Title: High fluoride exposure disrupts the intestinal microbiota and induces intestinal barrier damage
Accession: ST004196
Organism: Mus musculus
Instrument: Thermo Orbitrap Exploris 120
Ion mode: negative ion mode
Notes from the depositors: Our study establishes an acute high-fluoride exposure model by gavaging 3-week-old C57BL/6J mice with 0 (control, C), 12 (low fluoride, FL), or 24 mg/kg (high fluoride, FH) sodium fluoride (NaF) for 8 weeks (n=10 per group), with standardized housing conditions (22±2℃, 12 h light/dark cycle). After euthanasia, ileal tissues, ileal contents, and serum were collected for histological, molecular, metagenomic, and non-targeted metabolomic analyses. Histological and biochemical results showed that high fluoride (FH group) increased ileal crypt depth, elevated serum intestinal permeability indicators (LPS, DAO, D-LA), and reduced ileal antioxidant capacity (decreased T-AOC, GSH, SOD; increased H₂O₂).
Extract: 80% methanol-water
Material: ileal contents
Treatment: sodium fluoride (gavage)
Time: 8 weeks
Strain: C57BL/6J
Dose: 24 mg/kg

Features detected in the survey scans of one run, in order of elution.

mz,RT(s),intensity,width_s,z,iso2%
100.929,440,1.4e6,3,-,-
232.931,440,6.8e5,4,-,-
84.939,440,6.5e5,6,-,-
467.313,440,6.5e5,5,-,-
800.512,440,1.1e6,25,1,-
885.548,440,7.2e5,5,1,24
376.128,440,6.3e5,4,1,-
102.938,440,9.7e5,3,1,-
255.232,440,5.4e5,4,-,-
100.940,440,5.1e5,4,-,-
416.073,440,5.0e5,3,-,-
100.929,441,1.2e6,5,-,-
374.131,441,1.5e6,4,1,-
100.930,441,7.6e5,2,-,-
257.856,441,6.4e5,3,-,-
260.916,442,1.2e6,4,-,-
403.163,443,1.2e6,3,1,42
408.846,443,1.2e6,3,-,-
410.841,443,9.8e5,3,1,30
555.085,443,5.9e5,2,1,26
551.093,443,2.1e6,3,1,79
701.019,443,9.8e5,2,1,53
292.853,443,5.1e5,4,-,-
332.826,443,1.3e6,3,-,-
330.830,443,1.1e6,3,-,-
699.024,443,8.6e5,2,1,-
440.782,443,6.8e5,5,1,69
150.934,443,6.3e5,3,-,-
102.933,444,3.3e6,3,-,-
91.004,444,2.0e6,6,-,-
638.715,444,1.7e6,2,1,72
366.783,444,1.5e6,3,1,81
104.929,444,1.4e6,3,-,-
494.778,444,1.0e6,2,1,32
196.922,444,6.5e5,3,-,-
296.869,444,6.3e5,3,-,-
642.708,444,6.1e5,2,1,33
148.939,444,1.4e6,3,-,-
636.719,444,1.2e6,2,1,-
298.864,444,6.3e5,2,-,-
130.939,444,6.2e5,3,-,-
334.822,444,5.7e5,3,-,-
626.224,444,1.4e6,3,1,38
337.862,444,9.8e5,2,-,-
470.816,444,9.6e5,1,-,-
324.882,444,6.1e5,2,-,-
322.886,445,1.9e6,2,-,-
362.874,445,1.4e6,5,1,7
472.812,445,7.0e5,1,-,-
189.931,445,5.9e5,3,-,-
514.713,445,5.6e5,3,1,106
747.393,445,5.2e5,4,1,-
174.956,445,2.2e6,2,-,-
384.160,445,2.0e6,2,1,-
174.864,445,1.8e6,6,-,-
486.788,445,1.2e6,2,1,-
351.866,445,6.8e5,4,1,44
176.859,445,6.6e5,6,-,-
323.872,445,6.4e5,3,-,-
218.853,445,1.9e6,8,-,-
121.999,445,1.5e6,36,-,-
220.849,445,7.1e5,6,-,-
174.926,445,5.6e5,4,-,-
511.304,445,5.4e5,12,-,-
129.936,445,3.3e6,5,-,-
438.783,446,1.3e6,4,1,-
478.293,446,9.8e5,6,1,-
571.288,446,6.8e5,5,1,-
149.994,446,6.6e5,29,-,-
484.789,446,6.1e5,3,-,-
585.340,446,7.7e5,6,1,-
349.866,447,5.1e5,4,-,-
624.223,447,1.5e6,6,1,-
514.284,448,2.9e6,6,1,-
280.621,448,9.7e5,8,-,-
466.794,448,8.6e5,7,1,-
257.856,448,1.2e6,6,-,-
494.789,448,1.0e6,7,1,-
199.851,448,3.5e6,3,1,6
201.859,448,1.3e6,3,-,-
462.708,448,8.4e5,4,1,60
346.579,448,7.5e5,5,2,-
305.626,448,6.0e5,10,-,-
198.864,448,5.5e5,3,-,-
161.913,448,5.4e5,4,-,-
134.894,449,3.9e6,5,-,-
118.927,449,3.1e6,4,-,-
416.703,449,2.7e6,3,1,20
234.819,449,2.2e6,2,-,-
314.783,449,1.7e6,3,1,-
288.858,449,1.3e6,5,1,-
214.859,449,1.3e6,3,-,-
244.848,449,1.1e6,3,-,-
299.776,449,7.3e5,3,-,-
236.817,449,7.0e5,3,-,-
414.708,449,6.5e5,3,1,-
488.633,449,6.0e5,2,1,44
112.985,449,2.7e6,8,-,-
217.854,449,2.6e6,3,-,-
136.891,449,1.1e6,5,-,-
